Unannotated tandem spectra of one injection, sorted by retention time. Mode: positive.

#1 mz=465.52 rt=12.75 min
447.2370 (546), 446.3446 (999), 434.4200 (260), 433.4461 (139), 432.4432 (336), 419.4104 (219), 407.3860 (257), 406.4348 (359), 405.1762 (224), 397.2875 (299), 378.3705 (163), 376.3288 (151), 338.1824 (383), 337.4026 (235)

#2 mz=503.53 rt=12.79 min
486.3586 (542), 485.2843 (999), 484.2219 (114), 474.2169 (143), 471.3690 (277), 459.3387 (218), 458.4088 (126), 446.3070 (156), 445.3296 (451), 444.2804 (165), 443.4030 (230), 415.4507 (125), 395.2322 (116), 391.3366 (122)

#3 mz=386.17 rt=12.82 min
369.2593 (179), 368.1224 (304), 367.3506 (109), 358.2207 (80), 355.2138 (47), 353.1437 (85), 351.2621 (99), 350.1172 (999), 349.3416 (89), 322.0937 (505), 321.2369 (135), 294.0645 (52), 287.1455 (172), 273.0623 (114)

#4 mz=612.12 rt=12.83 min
595.4389 (532), 594.4286 (485), 593.4440 (924), 579.4179 (860), 565.1580 (293), 553.3348 (501), 551.4586 (326), 527.3723 (311), 499.2974 (683), 357.1786 (572), 356.1765 (999), 355.0960 (610), 305.1590 (294), 283.3058 (455)

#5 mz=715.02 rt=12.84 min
698.6835 (359), 697.6149 (587), 696.7465 (593), 695.6052 (693), 683.4470 (576), 681.3280 (402), 669.5980 (358), 657.5474 (779), 655.5408 (999), 654.5198 (430), 653.3345 (402), 627.4120 (297), 613.7578 (389), 602.3065 (370)

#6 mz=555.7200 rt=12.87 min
537.3778 (57), 528.2450 (272), 527.2057 (999), 523.3698 (33), 522.3071 (30), 499.2954 (33), 497.4273 (25), 483.2877 (43), 465.2520 (36), 452.2251 (29), 451.2490 (115), 443.2353 (31), 430.0340 (48), 305.1323 (65)

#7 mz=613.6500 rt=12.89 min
595.4303 (211), 594.6331 (180), 581.1696 (123), 580.2655 (121), 555.2462 (223), 545.0339 (137), 528.2060 (135), 501.3547 (151), 500.5610 (120), 357.1914 (235), 356.2626 (155), 331.2244 (999), 330.2320 (459), 305.2413 (470)

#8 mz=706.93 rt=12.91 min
696.9263 (576), 690.2305 (324), 689.6260 (359), 688.6150 (898), 675.6347 (959), 661.8818 (456), 647.5515 (559), 646.2227 (999), 586.5073 (335), 407.2412 (424), 396.4199 (490), 321.3593 (383), 303.8420 (469), 276.1077 (521)

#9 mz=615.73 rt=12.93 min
599.4180 (221), 598.3480 (343), 597.3718 (419), 596.3989 (274), 583.4314 (163), 570.3373 (162), 569.3908 (156), 558.4094 (379), 557.2910 (999), 556.4874 (169), 555.4657 (149), 547.0500 (220), 373.7869 (162), 333.3082 (210)

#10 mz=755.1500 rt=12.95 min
740.5139 (999), 723.9175 (476), 719.8333 (458), 702.4940 (375), 686.9102 (501), 615.0233 (472), 401.6621 (431), 389.2820 (610), 343.2310 (452), 311.3784 (651), 279.6952 (538), 265.7354 (543), 264.7183 (403), 245.1275 (532)

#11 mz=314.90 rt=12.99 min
297.2343 (272), 282.2118 (142), 271.1018 (129), 270.2012 (190), 269.3123 (322), 255.1735 (261), 254.1393 (168), 247.1386 (516), 241.0688 (377), 213.0592 (143), 187.1408 (999), 185.1861 (224), 165.1162 (138), 135.0727 (510)

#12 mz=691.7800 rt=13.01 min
674.8308 (337), 673.5421 (999), 672.5580 (407), 659.5369 (561), 645.4542 (306), 633.3961 (320), 631.4132 (579), 623.2650 (453), 622.3329 (302), 605.4846 (427), 579.2877 (451), 413.3700 (415), 385.2887 (512), 283.1939 (339)

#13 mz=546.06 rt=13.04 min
529.3163 (999), 528.3314 (440), 527.4545 (382), 501.1924 (292), 500.0194 (321), 499.0695 (374), 487.4460 (263), 486.3938 (296), 485.2834 (289), 477.9624 (273), 476.9835 (318), 434.1093 (264), 433.1506 (265), 365.2656 (385)

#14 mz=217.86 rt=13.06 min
201.0809 (497), 200.0973 (464), 199.0701 (716), 184.9790 (425), 172.1628 (179), 161.0753 (313), 157.0923 (249), 155.1496 (215), 150.1478 (389), 147.0218 (367), 143.1397 (188), 140.0098 (171), 139.0868 (999), 135.0200 (515)

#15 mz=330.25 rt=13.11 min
313.3237 (336), 311.2970 (234), 301.3148 (125), 297.2856 (104), 283.2446 (94), 273.0793 (132), 268.3228 (999), 217.1743 (113), 206.1455 (445), 205.0046 (191), 201.2120 (138), 197.1227 (111), 187.1964 (106), 147.9525 (451)

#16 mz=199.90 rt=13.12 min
185.2175 (134), 183.1200 (264), 182.1224 (358), 181.1104 (718), 171.1109 (185), 166.9722 (999), 159.0491 (240), 157.1044 (164), 156.1608 (140), 138.9067 (340), 124.9946 (305), 122.8864 (140), 111.1272 (203), 108.0114 (245)

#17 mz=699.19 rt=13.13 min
697.4718 (653), 682.4630 (393), 681.4249 (766), 680.4427 (561), 679.7266 (630), 669.6002 (508), 667.5583 (398), 661.8654 (378), 655.5431 (551), 641.6096 (589), 640.4278 (528), 639.4459 (999), 638.4343 (549), 637.3215 (371)

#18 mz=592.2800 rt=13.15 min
575.4745 (354), 574.4600 (999), 573.4911 (756), 560.2912 (399), 559.3571 (579), 546.2864 (417), 545.2490 (288), 533.5808 (366), 532.7766 (403), 531.4163 (544), 522.9814 (298), 518.0125 (298), 479.2099 (427), 309.3497 (395)

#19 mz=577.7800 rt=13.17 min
560.3336 (296), 559.4302 (842), 558.7332 (403), 546.3997 (221), 545.2800 (999), 544.2614 (496), 532.5455 (108), 531.2744 (169), 519.4919 (218), 518.5807 (265), 517.4713 (167), 503.2738 (277), 502.4127 (157), 465.1791 (243)

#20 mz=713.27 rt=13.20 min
696.4987 (176), 695.4543 (385), 694.4194 (194), 681.3058 (218), 680.4270 (161), 667.2999 (159), 655.4852 (200), 653.3979 (250), 652.0861 (169), 601.3538 (167), 441.2560 (208), 430.3160 (999), 359.1165 (164), 311.3708 (272)

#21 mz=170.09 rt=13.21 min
153.0706 (165), 152.1017 (999), 151.1919 (667), 143.0141 (65), 141.8467 (121), 141.0018 (217), 127.9335 (64), 123.9618 (68), 122.9983 (195), 113.0540 (101), 110.9638 (102), 110.0614 (81), 109.0738 (98), 83.9341 (46)

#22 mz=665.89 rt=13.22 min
648.4863 (69), 647.5093 (115), 646.6455 (56), 636.2336 (40), 633.6122 (46), 632.7817 (32), 609.3962 (297), 608.4302 (999), 607.6578 (169), 606.8500 (41), 553.3550 (159), 552.3026 (332), 551.2814 (93), 283.3507 (41)

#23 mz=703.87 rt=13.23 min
686.6309 (440), 685.3276 (420), 672.4890 (309), 671.5920 (279), 670.3934 (333), 659.1168 (332), 645.4117 (999), 644.6517 (613), 643.6202 (426), 636.1721 (452), 635.3721 (336), 571.8702 (368), 447.2930 (354), 283.3265 (358)

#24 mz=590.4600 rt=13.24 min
573.2482 (410), 571.5222 (999), 557.3934 (588), 547.3718 (481), 545.5085 (300), 544.4438 (217), 531.4175 (964), 529.3782 (401), 527.5433 (242), 521.1342 (326), 504.1619 (367), 501.4135 (218), 477.1606 (277), 311.2355 (238)

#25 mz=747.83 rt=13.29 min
729.5586 (249), 728.6759 (269), 715.6534 (292), 714.4454 (253), 704.4773 (232), 703.3837 (999), 689.4976 (176), 688.5570 (154), 687.5192 (505), 686.7233 (113), 661.5912 (108), 659.5892 (106), 635.3076 (208), 605.5087 (134)

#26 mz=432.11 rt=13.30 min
415.3124 (187), 413.2350 (224), 405.1869 (853), 404.1410 (172), 403.1844 (999), 402.4174 (217), 387.2469 (233), 375.3983 (105), 359.0389 (318), 327.1547 (103), 320.0371 (137), 312.3601 (232), 311.3385 (312), 262.1895 (134)

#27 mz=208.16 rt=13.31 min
189.8910 (263), 181.2000 (112), 180.1527 (136), 179.0478 (999), 177.0469 (56), 167.0505 (39), 165.0648 (220), 148.9608 (51), 148.0819 (53), 147.0505 (40), 140.8844 (57), 139.9965 (539), 111.9863 (206), 97.9519 (443)

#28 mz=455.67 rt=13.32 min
438.2792 (267), 437.3940 (508), 436.4420 (318), 423.3187 (544), 396.3705 (181), 387.1501 (265), 386.1449 (148), 343.2669 (351), 331.2494 (205), 330.1052 (477), 329.2948 (480), 326.2207 (171), 315.3752 (198), 261.1318 (999)

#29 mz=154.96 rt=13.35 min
138.0441 (160), 137.1000 (140), 135.9769 (378), 127.0018 (999), 126.0875 (20), 123.0238 (63), 111.1390 (28), 110.0675 (25), 109.0919 (21), 98.9877 (134), 95.0462 (40), 57.9362 (41)

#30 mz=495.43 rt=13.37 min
478.4125 (431), 477.3969 (999), 476.4424 (296), 463.3668 (422), 462.3907 (254), 450.1306 (608), 448.0228 (396), 439.2234 (457), 437.1877 (397), 435.1737 (390), 383.2191 (494), 382.1862 (637), 359.2249 (278), 336.9342 (680)

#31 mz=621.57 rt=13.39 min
604.3729 (608), 603.1499 (999), 588.6277 (183), 576.1877 (266), 574.1254 (193), 563.3328 (182), 561.4614 (192), 560.6960 (192), 559.3192 (165), 553.3145 (241), 552.2924 (164), 509.2306 (197), 508.3166 (223), 339.3030 (179)

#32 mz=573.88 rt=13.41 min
564.0807 (344), 556.4130 (705), 555.4670 (999), 554.6905 (440), 541.2167 (752), 528.3809 (783), 527.2571 (283), 516.4691 (460), 515.4403 (708), 514.4486 (347), 513.3256 (630), 499.1974 (449), 461.0645 (576), 439.2914 (419)

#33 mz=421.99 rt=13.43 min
405.2806 (227), 404.3329 (187), 403.3178 (501), 389.3866 (228), 377.3047 (167), 375.4135 (137), 364.4273 (323), 363.3828 (999), 361.3672 (244), 333.3034 (122), 321.1476 (743), 319.3043 (136), 318.3445 (925), 147.0074 (131)

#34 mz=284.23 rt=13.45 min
265.2322 (130), 256.1336 (54), 255.0545 (202), 253.1930 (221), 251.9422 (84), 251.0445 (232), 238.0495 (204), 236.9995 (671), 223.1319 (144), 209.1161 (184), 207.1208 (67), 159.0305 (148), 158.0430 (999), 126.1192 (71)

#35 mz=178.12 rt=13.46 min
170.0215 (111), 160.9596 (452), 159.9877 (399), 159.0530 (288), 152.1901 (150), 150.1385 (440), 149.0800 (999), 137.1295 (341), 135.0857 (382), 132.9691 (203), 121.0780 (587), 119.9107 (75), 111.9826 (79), 106.9359 (253)

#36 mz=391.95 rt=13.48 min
375.3229 (420), 374.1733 (605), 373.2206 (433), 359.3080 (226), 334.3061 (272), 333.2529 (830), 331.4021 (280), 280.1391 (215), 279.1772 (343), 266.1878 (597), 265.1598 (430), 167.0406 (321), 150.0725 (247), 149.0238 (999)

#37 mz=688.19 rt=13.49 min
672.5544 (274), 671.3815 (839), 669.6764 (902), 668.7809 (306), 656.5237 (353), 655.3986 (552), 629.5136 (999), 628.7561 (427), 627.4282 (377), 527.3607 (400), 503.3578 (487), 453.9423 (311), 346.9004 (451), 283.2670 (345)

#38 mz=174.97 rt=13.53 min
158.0070 (532), 157.0332 (332), 130.0554 (126), 128.9233 (999), 116.0575 (167), 113.9442 (22), 69.9446 (45), 59.9357 (147)

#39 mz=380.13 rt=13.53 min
362.3413 (260), 361.2428 (999), 347.2394 (618), 337.2342 (286), 336.1631 (137), 333.2229 (143), 323.2025 (212), 321.2513 (916), 319.2745 (394), 317.3782 (173), 293.2895 (126), 291.2657 (237), 266.9151 (142), 265.2338 (126)

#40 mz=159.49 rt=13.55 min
141.9409 (163), 131.8912 (155), 130.9015 (999), 127.0340 (735), 64.9195 (387), 53.9323 (107)

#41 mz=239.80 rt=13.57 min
222.1461 (121), 221.0440 (999), 212.1136 (104), 211.1349 (41), 207.2057 (47), 194.0869 (307), 193.2193 (60), 183.0845 (122), 180.9043 (37), 163.2043 (40), 133.0622 (77), 123.1312 (34), 93.0500 (35), 82.9722 (36)

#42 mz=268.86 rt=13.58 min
251.2726 (489), 250.1897 (715), 240.3001 (332), 239.0717 (323), 237.1862 (525), 222.1303 (700), 211.2530 (945), 209.1876 (450), 157.0444 (801), 123.0327 (769), 111.1030 (315), 109.0123 (685), 95.0811 (999), 80.9774 (409)

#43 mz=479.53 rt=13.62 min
461.3353 (863), 460.3684 (458), 450.3191 (373), 447.3957 (999), 446.3351 (190), 435.3022 (212), 421.3800 (531), 420.3449 (242), 419.4206 (476), 406.3506 (176), 404.2740 (398), 391.3690 (350), 374.3050 (184), 367.3256 (258)

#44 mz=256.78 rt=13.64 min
239.2323 (643), 237.7524 (999), 229.2377 (612), 225.1258 (369), 224.2344 (661), 221.1708 (331), 213.0786 (712), 210.1990 (288), 199.1669 (399), 197.2021 (596), 196.1045 (757), 195.0887 (386), 163.8714 (286), 127.1151 (382)

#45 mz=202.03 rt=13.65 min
186.0610 (77), 184.1948 (999), 175.0768 (217), 174.0801 (133), 170.0852 (96), 168.9728 (638), 161.0968 (147), 159.0390 (612), 157.1288 (83), 145.1788 (120), 140.9496 (284), 135.0080 (82), 107.9337 (833), 90.9551 (599)

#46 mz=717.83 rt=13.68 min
700.4677 (531), 699.5170 (529), 698.8270 (304), 687.4149 (312), 685.2216 (842), 671.0409 (367), 659.3858 (391), 658.3423 (592), 657.3202 (999), 651.2438 (359), 435.2661 (363), 326.2064 (358), 311.3727 (477), 309.2225 (408)

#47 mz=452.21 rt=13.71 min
435.2366 (29), 433.2608 (22), 421.2441 (47), 420.1811 (255), 419.1768 (999), 406.2552 (35), 405.2091 (145), 393.2882 (27), 391.2789 (44), 379.1841 (21), 378.2000 (66), 377.1460 (254), 169.9810 (48)

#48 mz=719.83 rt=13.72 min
702.5131 (240), 701.4690 (483), 700.5129 (275), 688.5479 (305), 687.4441 (842), 686.2612 (437), 661.5657 (730), 660.5807 (522), 659.5406 (999), 655.3357 (215), 650.9038 (361), 635.2158 (249), 633.4441 (214), 462.1788 (213)

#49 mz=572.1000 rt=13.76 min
553.5728 (558), 552.7167 (360), 544.3409 (565), 543.3378 (553), 541.8384 (427), 539.4141 (619), 525.3628 (865), 513.5310 (999), 512.8177 (354), 510.5150 (363), 499.3837 (333), 467.5055 (362), 460.7740 (313), 311.3023 (302)

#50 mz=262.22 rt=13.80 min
244.8247 (373), 243.1942 (423), 235.2553 (244), 233.1345 (373), 231.1030 (261), 229.1903 (628), 219.7715 (345), 216.2063 (322), 205.0844 (713), 203.1855 (670), 150.1220 (694), 149.1571 (383), 134.9784 (999), 124.9064 (218)

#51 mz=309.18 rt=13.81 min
291.1764 (125), 290.1903 (161), 281.1505 (105), 280.2260 (747), 277.2762 (108), 263.1465 (149), 262.2091 (999), 251.1626 (61), 236.2414 (116), 234.1636 (145), 221.1599 (49), 195.1202 (69), 183.1181 (47), 137.0446 (269)

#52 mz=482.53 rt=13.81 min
465.3135 (999), 464.2529 (348), 463.3481 (610), 451.2990 (407), 450.2661 (274), 449.2978 (465), 437.2414 (271), 425.2013 (222), 423.2681 (524), 421.3438 (329), 413.9958 (291), 413.1790 (341), 397.0179 (427), 371.2536 (473)

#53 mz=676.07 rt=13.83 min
658.3654 (465), 657.6990 (999), 656.8337 (552), 643.4932 (557), 630.3073 (390), 628.4512 (297), 617.4885 (486), 616.5895 (291), 615.6369 (537), 614.8163 (430), 612.3202 (440), 607.2546 (920), 564.0226 (419), 563.1084 (333)

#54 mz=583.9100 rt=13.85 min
573.8949 (377), 566.4139 (345), 565.5151 (824), 564.8058 (331), 551.5518 (255), 550.8669 (352), 525.3411 (999), 523.3571 (412), 515.1886 (265), 498.0493 (456), 472.1280 (410), 471.1637 (811), 305.1969 (286), 301.2613 (492)

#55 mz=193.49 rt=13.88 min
178.1334 (107), 176.0434 (260), 175.0868 (787), 166.0439 (999), 165.1455 (561), 149.0060 (75), 137.8287 (45), 137.1632 (154), 134.9867 (339), 125.8910 (183), 122.8472 (101), 118.0536 (47), 109.9189 (76), 94.9889 (139)

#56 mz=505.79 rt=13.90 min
488.4014 (429), 487.4815 (999), 486.4859 (476), 473.3639 (547), 461.3474 (411), 448.3437 (187), 447.3020 (980), 446.3694 (374), 445.2732 (483), 443.4073 (375), 437.0090 (271), 417.3310 (200), 394.0755 (191), 393.0894 (468)

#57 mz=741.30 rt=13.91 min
723.9645 (999), 723.0406 (766), 722.0947 (489), 711.3196 (886), 708.5747 (619), 684.6677 (413), 683.8781 (821), 682.5484 (703), 681.3286 (875), 655.5356 (420), 630.0649 (771), 629.1382 (751), 625.5126 (442), 272.0849 (473)

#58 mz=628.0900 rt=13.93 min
610.5146 (300), 609.4258 (631), 608.6632 (220), 599.4034 (249), 598.7247 (185), 595.3469 (515), 583.4205 (313), 570.2964 (194), 569.4284 (999), 568.4601 (236), 567.3414 (307), 542.1157 (211), 515.1086 (401), 344.9325 (287)

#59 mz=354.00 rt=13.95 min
336.2634 (158), 335.1906 (999), 321.2378 (834), 317.3130 (158), 309.1915 (229), 295.2654 (704), 293.1800 (423), 291.2237 (187), 285.0732 (235), 279.1329 (170), 267.1340 (186), 265.2599 (257), 207.8122 (260), 206.0717 (222)

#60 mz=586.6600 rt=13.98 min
569.3984 (953), 568.2616 (627), 554.3039 (413), 553.5602 (719), 550.6453 (390), 541.1873 (884), 527.7395 (999), 527.0212 (472), 518.8192 (948), 497.2021 (389), 475.0304 (709), 474.2104 (421), 451.0100 (595), 371.4329 (392)

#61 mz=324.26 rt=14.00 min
306.3054 (508), 305.1736 (937), 292.1714 (121), 291.2264 (414), 278.0772 (211), 277.1241 (999), 265.1255 (558), 264.2028 (116), 263.2222 (265), 252.0894 (111), 249.2162 (178), 235.2202 (179), 233.1671 (87), 209.2180 (106)

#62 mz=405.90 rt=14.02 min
389.3239 (207), 388.3389 (607), 387.2372 (641), 377.4150 (190), 373.3831 (664), 361.2848 (217), 360.4309 (172), 359.4448 (286), 348.4005 (193), 347.2955 (999), 345.3207 (555), 343.2458 (178), 305.3218 (191), 293.2875 (599)

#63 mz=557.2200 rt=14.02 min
540.2999 (202), 539.3063 (239), 530.2632 (999), 529.2262 (194), 528.1960 (935), 512.2997 (390), 486.3478 (160), 452.5229 (129), 433.2452 (268), 387.2050 (987), 371.2664 (187), 320.2690 (280), 305.0957 (484), 275.1993 (214)

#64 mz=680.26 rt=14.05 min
663.4565 (999), 662.4357 (267), 661.3741 (435), 653.4267 (318), 652.3154 (554), 651.6464 (157), 647.3583 (391), 643.6697 (172), 621.4772 (241), 612.9391 (172), 593.8741 (151), 569.0916 (152), 568.1926 (213), 567.3185 (248)

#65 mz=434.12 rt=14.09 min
415.2159 (179), 406.2334 (197), 405.1955 (999), 387.0965 (264), 377.3758 (152), 375.2867 (215), 365.2383 (169), 361.1467 (152), 359.1903 (241), 343.1386 (144), 321.1782 (102), 308.1402 (122), 262.1497 (249), 260.9218 (97)

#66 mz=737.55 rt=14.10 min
727.3267 (190), 719.5809 (400), 718.6515 (543), 705.3799 (215), 704.5128 (999), 693.4722 (316), 692.3798 (401), 679.4496 (320), 677.5143 (377), 676.2529 (237), 661.4414 (240), 624.2148 (368), 613.6140 (167), 569.4688 (291)

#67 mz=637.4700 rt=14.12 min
620.5132 (362), 619.4640 (909), 618.4727 (661), 605.4829 (624), 604.4874 (502), 569.0490 (469), 568.0089 (290), 551.1462 (322), 525.2937 (999), 524.3315 (281), 359.2479 (283), 355.4027 (367), 330.3275 (530), 329.3169 (603)

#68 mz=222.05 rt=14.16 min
204.1084 (474), 203.0884 (881), 193.1135 (481), 189.1015 (252), 178.0230 (221), 177.1763 (332), 176.2177 (790), 175.0773 (272), 165.0529 (584), 162.9147 (999), 160.9217 (527), 152.9662 (185), 149.0450 (233), 143.0963 (512)

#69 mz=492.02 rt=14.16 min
474.3849 (294), 473.3845 (999), 472.7727 (156), 461.3929 (151), 459.4204 (837), 447.4138 (184), 446.5002 (143), 445.4487 (238), 433.3435 (545), 431.3194 (190), 423.1134 (148), 403.3791 (118), 379.1651 (190), 214.1552 (130)

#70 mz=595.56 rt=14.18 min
578.4194 (264), 577.3530 (579), 576.5448 (219), 563.4298 (322), 562.4989 (182), 537.2347 (219), 527.2509 (237), 509.3666 (209), 484.2586 (198), 483.1600 (565), 482.0864 (195), 413.3951 (999), 311.2834 (159), 277.1992 (237)

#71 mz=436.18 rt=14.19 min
419.2042 (707), 418.3237 (515), 417.4120 (592), 405.3077 (568), 404.1663 (324), 403.2947 (589), 391.1597 (449), 379.3247 (268), 377.3120 (840), 375.2018 (487), 369.2395 (999), 367.0849 (509), 325.1484 (340), 301.2533 (444)

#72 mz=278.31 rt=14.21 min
261.1421 (588), 251.2467 (130), 247.2442 (159), 245.2690 (308), 237.1685 (112), 235.1110 (301), 233.2207 (268), 221.2191 (999), 219.1518 (182), 217.2317 (240), 205.2077 (160), 201.1764 (421), 191.0719 (320), 137.1626 (169)

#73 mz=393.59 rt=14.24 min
375.3026 (180), 374.2704 (46), 361.2838 (91), 349.2242 (51), 336.3136 (84), 335.2629 (999), 333.2365 (66), 291.2932 (106), 290.3042 (947), 282.1248 (43), 281.1924 (88), 268.2403 (42), 149.1480 (47), 126.0784 (123)

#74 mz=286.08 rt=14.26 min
269.1623 (178), 268.1590 (210), 267.1080 (318), 254.2854 (150), 253.1267 (182), 241.1284 (146), 240.0567 (999), 228.0926 (183), 227.0360 (509), 197.1565 (89), 168.0112 (98), 159.1919 (123), 158.0005 (116), 134.9719 (230)

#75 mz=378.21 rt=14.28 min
360.3792 (321), 359.2581 (999), 345.3469 (970), 334.3345 (240), 333.2262 (477), 331.2253 (297), 321.1965 (231), 320.0727 (226), 319.2857 (858), 317.2856 (427), 316.1328 (412), 291.1873 (214), 289.3040 (416), 266.0407 (217)

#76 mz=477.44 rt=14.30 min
460.3587 (88), 459.4238 (280), 458.3537 (110), 449.2102 (119), 445.4299 (154), 419.3272 (118), 418.3255 (75), 403.2007 (200), 387.2046 (123), 373.2063 (155), 365.1717 (999), 359.1281 (72), 352.1566 (171), 305.2102 (101)

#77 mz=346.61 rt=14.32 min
329.2341 (642), 328.3398 (580), 317.3945 (265), 314.3653 (307), 303.2852 (392), 302.2079 (499), 301.3074 (279), 289.2274 (919), 288.1748 (460), 274.2758 (268), 219.2771 (364), 200.0121 (999), 164.0164 (571), 107.8805 (411)

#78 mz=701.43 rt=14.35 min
684.7218 (431), 683.5287 (999), 682.6900 (472), 669.3549 (984), 668.5089 (363), 655.3818 (389), 645.5121 (410), 643.5256 (452), 642.3785 (356), 641.4624 (889), 627.5376 (343), 589.3126 (366), 451.3988 (531), 393.3985 (458)

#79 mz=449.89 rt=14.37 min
448.3608 (606), 432.3573 (195), 431.3874 (504), 417.3792 (377), 392.3437 (304), 391.3242 (981), 390.3893 (244), 389.3432 (357), 381.3420 (154), 359.1261 (301), 346.3907 (999), 338.2456 (165), 337.3096 (562), 305.2222 (211)

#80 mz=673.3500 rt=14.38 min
655.7823 (212), 654.8488 (185), 641.4628 (111), 615.5629 (116), 614.5175 (142), 613.5305 (245), 561.2104 (146), 560.1729 (121), 390.2045 (999), 389.2372 (850), 365.3358 (183), 306.2355 (120), 305.1768 (147), 283.3560 (116)

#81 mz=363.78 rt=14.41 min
347.1561 (114), 345.1891 (709), 335.2234 (239), 332.1868 (93), 331.1684 (338), 319.2183 (261), 306.1677 (126), 305.1708 (999), 303.1568 (245), 301.3003 (225), 275.1401 (238), 207.9193 (87), 195.1755 (105), 191.1165 (118)

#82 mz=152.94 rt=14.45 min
135.1216 (999), 133.8722 (422), 125.8797 (240), 125.0226 (430), 124.1003 (953), 123.0496 (270), 120.1053 (221), 111.1196 (870), 108.9748 (155), 107.0821 (163), 95.1127 (707), 93.0105 (468), 89.0185 (246), 57.0332 (141)

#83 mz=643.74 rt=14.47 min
626.6281 (405), 625.5387 (765), 624.5819 (393), 611.6008 (400), 610.4584 (349), 596.3832 (391), 585.6030 (999), 584.4517 (319), 583.4638 (439), 582.5253 (265), 573.9839 (256), 569.3520 (252), 531.2787 (256), 365.3000 (287)

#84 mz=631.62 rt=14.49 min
614.4941 (697), 613.4661 (999), 612.1725 (402), 599.3674 (381), 587.8659 (671), 586.4967 (451), 573.5114 (688), 571.4792 (738), 563.1506 (589), 557.3820 (395), 461.3059 (384), 349.2433 (407), 311.3712 (411), 305.2327 (568)

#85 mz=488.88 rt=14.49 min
472.4003 (85), 471.3199 (529), 470.5022 (103), 457.2331 (111), 456.1354 (89), 452.9774 (71), 445.3623 (53), 431.3275 (158), 430.2738 (66), 429.2857 (117), 387.2961 (59), 377.1237 (67), 306.1644 (999), 305.1584 (397)

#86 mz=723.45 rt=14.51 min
710.1851 (122), 706.2065 (250), 705.0723 (999), 691.5123 (97), 690.5939 (123), 664.2698 (80), 663.2687 (101), 660.1398 (178), 659.0204 (657), 654.6534 (77), 611.3276 (107), 609.9230 (92), 533.0979 (234), 370.8940 (78)

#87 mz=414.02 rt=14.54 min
397.2375 (48), 365.2545 (24), 329.3696 (37), 302.1299 (166), 301.1483 (999), 295.2862 (36), 188.9719 (112), 170.9539 (97), 134.9646 (47)

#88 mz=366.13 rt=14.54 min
347.1886 (122), 339.1646 (39), 323.2312 (36), 321.2558 (55), 308.2902 (106), 307.2757 (829), 305.0972 (113), 263.3013 (140), 262.1981 (999), 219.1338 (39), 203.0698 (421), 185.1441 (245), 183.1394 (73), 125.8759 (234)

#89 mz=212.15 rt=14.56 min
196.9257 (395), 196.1984 (519), 183.9570 (427), 183.1551 (308), 179.9575 (545), 169.0072 (455), 168.0433 (999), 166.9682 (666), 152.9068 (545), 146.0350 (332), 143.9870 (378), 137.0793 (534), 99.0557 (294), 80.9263 (410)

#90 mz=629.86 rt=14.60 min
612.5001 (436), 611.5345 (999), 610.3645 (293), 597.3981 (291), 572.5299 (256), 571.5366 (704), 570.4080 (278), 569.5002 (386), 560.9721 (432), 554.3536 (247), 544.2328 (358), 517.1298 (411), 347.2057 (395), 311.3129 (265)

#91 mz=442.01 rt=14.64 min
425.2889 (174), 424.3631 (336), 423.3520 (280), 409.4181 (266), 399.4110 (189), 385.2903 (122), 384.3380 (118), 381.3846 (282), 330.2949 (132), 329.3579 (185), 316.2594 (285), 315.2097 (999), 171.1318 (103), 134.9516 (746)

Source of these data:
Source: Mus musculus
Instrument: LTQ FT
Material: abdomen tissue section
Title: mouse embryo tissue section nanoDESI data dependent collection
